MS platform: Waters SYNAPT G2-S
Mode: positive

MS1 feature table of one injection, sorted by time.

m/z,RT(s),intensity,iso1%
787.610,796,2.7e2,-
869.721,796,2.6e2,-
465.358,796,2.6e2,-
319.285,796,5.0e2,-
1157.806,796,4.2e2,-
886.718,796,3.8e2,-
661.464,796,2.9e2,-
957.696,796,2.8e2,-
495.390,796,2.5e2,-
717.560,796,2.5e2,-
813.616,796,2.5e2,-
642.520,796,2.4e2,-
341.093,797,5.1e2,-
954.741,797,5.0e2,-
608.561,797,3.2e2,-
688.520,797,3.1e2,-
768.668,797,3.0e2,-
991.715,797,2.5e2,-
946.714,797,2.4e2,-
943.726,797,5.1e2,-
937.755,797,3.7e2,-
812.534,797,3.0e2,-
957.672,797,2.9e2,-
364.312,797,2.9e2,-
931.756,797,2.8e2,-
966.705,797,2.6e2,-
589.484,797,5.1e2,-
761.599,797,4.0e2,-
672.524,797,4.0e2,-
605.477,797,3.6e2,-
762.422,797,2.7e2,-
871.738,797,2.6e2,-
329.250,797,4.9e2,-
925.720,797,3.0e2,-
399.324,797,2.8e2,-
613.480,797,2.5e2,-
139.124,797,2.4e2,-
815.605,797,2.4e2,-
923.680,798,4.1e2,-
451.366,798,3.6e2,-
601.516,798,3.6e2,-
731.431,798,3.6e2,-
942.706,798,3.5e2,-
597.334,798,2.9e2,-
513.420,798,2.7e2,-
772.606,798,2.6e2,-
834.528,798,2.5e2,-
615.502,798,4.4e2,-
841.611,798,3.5e2,-
747.566,798,3.2e2,-
942.690,798,2.9e2,-
787.600,800,4.4e2,-
730.564,800,4.1e2,-
910.729,800,3.7e2,-
813.589,800,3.6e2,-
455.342,800,3.0e2,-
615.321,800,2.9e2,-
914.739,800,2.5e2,-
928.741,800,4.4e2,-
329.317,800,3.2e2,-
685.552,800,3.0e2,-
929.693,800,2.5e2,-
703.541,800,2.4e2,-
441.295,800,5.5e2,-
817.580,800,4.6e2,-
794.682,800,4.2e2,-
716.553,800,3.8e2,-
887.548,800,3.7e2,-
350.258,800,3.6e2,-
581.539,800,2.7e2,-
576.504,800,2.7e2,-
940.685,800,2.5e2,-
483.370,800,2.4e2,-
772.616,801,4.8e2,-
953.726,801,3.3e2,-
701.527,801,2.6e2,-
338.342,801,2.4e2,-
983.696,801,2.4e2,-
482.401,801,2.4e2,-
686.548,801,3.0e2,-
144.065,801,2.5e2,-
812.617,801,2.3e2,-
733.556,801,3.2e2,-
364.315,801,3.2e2,-
124.965,801,3.2e2,-
768.657,801,3.1e2,-
935.725,801,3.0e2,-
827.647,801,2.9e2,-
924.704,801,2.8e2,-
729.565,801,2.7e2,-
689.524,801,2.4e2,-
764.641,801,4.8e2,-
941.685,801,4.7e2,-
171.149,801,4.4e2,-
449.385,801,3.3e2,-
971.737,801,2.9e2,89
594.332,801,2.7e2,-
761.927,801,2.5e2,-
606.610,801,2.5e2,-
881.681,801,2.4e2,-
